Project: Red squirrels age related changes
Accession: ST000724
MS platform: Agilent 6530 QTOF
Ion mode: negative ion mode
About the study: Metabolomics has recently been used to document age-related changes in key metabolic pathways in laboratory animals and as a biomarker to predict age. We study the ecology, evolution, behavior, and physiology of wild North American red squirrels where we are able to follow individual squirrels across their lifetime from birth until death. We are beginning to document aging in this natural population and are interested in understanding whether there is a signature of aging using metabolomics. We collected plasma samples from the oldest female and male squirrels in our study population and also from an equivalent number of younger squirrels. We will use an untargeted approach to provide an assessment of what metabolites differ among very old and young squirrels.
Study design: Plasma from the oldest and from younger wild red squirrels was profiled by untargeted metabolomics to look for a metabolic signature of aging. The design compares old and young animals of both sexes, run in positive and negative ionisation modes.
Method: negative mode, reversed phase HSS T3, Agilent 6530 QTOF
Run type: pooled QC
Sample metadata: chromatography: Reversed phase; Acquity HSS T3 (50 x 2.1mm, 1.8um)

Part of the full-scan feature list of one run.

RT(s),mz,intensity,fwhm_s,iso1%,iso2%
1308,427.262,7.6e3,3,26,39
1308,437.290,5.8e3,3,28,-
1308,459.272,4.5e3,3,27,-
1309,298.156,5.2e3,23,-,-
1309,623.381,2.2e3,5,46,-
1309,555.426,5.9e3,3,38,-
1309,446.229,4.8e3,4,28,-
1309,478.168,2.0e3,4,-,-
1309,436.200,1.9e3,3,-,-
1309,576.289,1.3e3,3,-,-
1309,433.312,1.3e3,3,-,-
1310,586.315,6.6e3,3,-,-
1310,355.203,5.2e3,3,25,33
1310,329.127,4.2e3,2,-,-
1310,387.215,2.6e3,3,28,-
1310,132.942,2.3e3,6,-,-
1310,128.950,2.2e3,36,-,-
1310,757.489,1.7e3,3,-,-
1310,365.230,9.5e3,7,24,-
1310,333.219,8.3e3,5,22,40
1310,245.176,7.0e3,3,-,-
1310,335.145,4.6e3,3,-,-
1310,550.313,4.2e3,3,-,-
1310,257.129,3.7e3,3,-,-
1310,450.265,3.2e3,3,-,-
1310,579.423,3.1e3,3,32,-
1310,399.347,2.9e3,2,25,-
1310,359.221,2.8e3,3,-,-
1310,433.219,2.3e3,5,-,-
1310,380.167,2.2e3,4,40,-
1310,623.374,2.1e3,5,47,-
1310,403.137,1.8e3,4,-,-
1310,465.313,1.6e3,7,-,-
1310,387.270,1.4e3,3,-,-
1311,421.329,6.6e3,3,21,-
1311,895.558,5.3e3,3,59,-
1311,784.475,3.6e3,3,40,-
1311,854.553,3.2e3,3,-,-
1311,551.304,2.1e3,3,-,-
1311,519.404,1.7e3,3,-,-
1311,836.543,1.7e3,3,-,-
1311,314.120,1.5e3,4,-,-
1311,595.295,1.4e3,10,-,-
1311,908.597,1.3e3,5,-,-
1311,295.159,1.3e3,2,-,-
1311,501.275,2.5e3,3,-,-
1311,429.197,2.5e3,4,-,-
1311,331.218,2.3e3,3,-,-
1311,347.102,2.2e3,4,-,-
1311,812.543,2.0e3,4,-,-
1311,556.302,1.7e3,3,-,-
1312,502.294,8.3e3,4,40,10
1312,120.997,7.5e3,3,-,-
1312,878.523,5.2e3,3,51,28
1312,328.100,4.7e3,5,-,-
1312,688.263,2.2e3,5,-,-
1312,882.544,1.7e3,5,52,-
1312,419.299,1.7e3,3,-,-
1312,516.288,1.6e3,3,-,-
1312,409.270,1.4e3,3,-,-
1312,634.246,9.7e3,4,40,15
1312,648.262,8.4e3,4,38,14
1312,620.276,7.5e3,5,33,39
1312,698.291,5.9e3,4,36,-
1312,359.115,2.4e3,4,-,-
1312,766.279,1.7e3,4,-,-
1312,284.225,1.6e3,2,-,-
1312,564.530,1.3e3,3,-,-
1313,243.197,4.2e3,4,20,-
1313,692.271,2.5e3,4,46,-
1313,497.292,2.0e3,4,-,-
1313,760.261,1.3e3,4,-,-
1313,465.284,2.0e3,3,43,-
1313,545.240,1.5e3,5,-,-
1314,542.253,3.7e3,4,28,-
1314,449.154,3.0e3,4,36,-
1314,610.248,2.5e3,6,28,38
1314,411.071,1.9e3,2,-,-
1314,331.223,3.2e3,4,26,-
1314,967.576,2.1e3,4,53,-
1314,574.188,2.0e3,3,-,-
1314,962.504,1.8e3,3,-,-
1314,949.535,1.3e3,2,-,-
1315,73.030,4.1e3,3,-,-
1315,852.470,3.8e3,3,57,-
1315,380.203,3.5e3,2,-,-
1315,416.171,3.5e3,4,-,-
1315,506.129,3.4e3,3,-,-
1315,269.213,3.0e3,4,-,-
1315,619.293,2.4e3,11,-,-
1315,475.133,2.0e3,2,-,-
1315,967.583,1.8e3,5,62,-
1315,743.275,1.8e3,3,41,-
1315,237.186,1.5e3,3,-,-
1315,845.376,1.5e3,3,-,-
1315,492.147,1.4e3,3,-,-
1315,513.175,4.2e3,4,27,-
1315,496.104,3.9e3,3,-,-
1315,531.133,2.8e3,3,35,-
1315,697.432,2.4e3,4,42,-
1315,517.113,2.0e3,3,-,-
1315,503.141,1.8e3,5,-,-
1315,498.103,1.6e3,4,-,-
1315,581.164,1.4e3,4,-,-
1315,417.168,1.4e3,4,-,-
1315,525.134,1.3e3,4,-,-
1316,271.228,4.8e3,4,20,-
1316,357.265,4.2e3,4,23,-
1316,335.218,2.7e3,5,-,-
1316,450.264,2.7e3,3,-,-
1316,727.447,2.3e3,3,44,-
1316,790.558,2.1e3,5,45,-
1316,478.294,1.6e3,4,-,-
1316,675.361,1.3e3,4,-,-
1316,624.261,1.3e3,4,46,-
1316,305.248,4.1e3,4,-,-
1316,369.213,4.0e3,3,-,-
1316,606.304,4.0e3,6,30,-
1316,285.242,3.4e3,11,-,-
1316,155.107,1.9e3,3,-,-
1316,596.281,1.8e3,6,-,-
1316,842.554,1.8e3,3,-,-
1316,319.227,1.7e3,8,-,-
1317,431.290,4.1e3,4,32,-
1317,371.223,3.7e3,4,24,-
1317,467.307,2.2e3,6,42,41
1317,401.253,2.0e3,3,-,-
1317,385.216,1.7e3,4,-,-
1317,475.304,8.4e3,2,32,-
1317,431.294,4.1e3,4,31,-
1317,299.153,1.3e3,8,-,-
1318,433.296,5.8e3,5,32,-
1318,134.894,4.2e3,48,-,-
1318,309.175,3.1e3,3,-,-
1318,117.929,2.4e3,10,-,-
1318,293.214,2.4e3,3,21,-
1318,479.329,1.5e3,3,-,-
1319,451.305,1.3e3,4,-,-
1319,321.243,1.3e3,3,-,-
1319,768.291,1.9e3,4,48,-
1319,453.162,1.8e3,4,-,-
1319,435.308,1.7e3,7,32,-
1319,817.572,1.5e3,3,-,-
1320,622.290,8.8e3,4,31,38
1320,700.306,7.0e3,4,33,-
1320,694.287,3.6e3,4,45,-
1320,690.278,2.8e3,4,33,40
1320,369.218,2.7e3,5,-,-
1320,250.150,1.8e3,4,-,-
1320,712.263,1.8e3,4,44,71
1320,762.276,1.7e3,4,-,-
1320,619.418,1.6e3,3,42,-
1320,449.295,1.5e3,8,-,-
1320,249.150,8.9e3,3,-,-
1320,504.310,7.4e3,4,31,-
1321,462.379,1.5e3,3,-,-
1321,836.545,1.4e3,3,-,-
1321,279.230,1.5e3,4,-,-
1321,313.240,1.3e3,6,-,-
1322,173.926,4.5e3,6,-,-
1322,317.213,4.5e3,3,25,-
1322,361.238,3.4e3,7,26,-
1322,379.267,2.0e3,6,-,-
1322,718.286,1.8e3,2,-,-
1322,899.589,1.6e3,3,51,-
1322,656.318,9.7e3,4,40,12
1322,544.266,7.4e3,4,35,-
1322,337.238,6.5e3,3,23,-
1322,594.303,5.0e3,4,36,-
1322,957.594,4.0e3,3,57,-
1322,314.118,3.2e3,3,-,-
1322,674.273,3.1e3,4,50,-
1322,660.260,3.0e3,4,53,-
1322,646.289,2.8e3,4,43,50
1322,724.303,2.3e3,4,-,-
1322,466.297,1.9e3,4,-,-
1322,953.568,1.8e3,2,-,-
1322,598.248,1.7e3,4,-,-
1322,179.056,1.6e3,21,-,-
1322,662.289,1.4e3,2,45,-
1323,129.936,4.2e3,7,-,-
1323,617.405,3.2e3,3,44,-
1323,163.897,2.9e3,12,-,-
1323,602.301,2.8e3,3,-,-
1323,576.204,2.3e3,4,51,-
1323,534.237,1.9e3,4,31,29
1323,118.926,1.3e3,6,-,-
1323,460.363,8.9e3,3,31,-
1323,450.336,6.1e3,3,-,-
1323,452.333,2.3e3,3,-,-
1323,438.264,2.1e3,4,-,-
1323,584.280,1.7e3,5,-,-
1323,347.257,1.7e3,3,-,-
1323,977.566,1.7e3,3,49,-
1323,981.593,1.6e3,4,-,-
1324,568.270,4.8e3,3,27,-
1324,498.322,2.7e3,3,-,-
1324,119.908,2.4e3,11,-,-
1324,583.323,2.3e3,2,-,-
1324,592.281,1.7e3,2,-,-
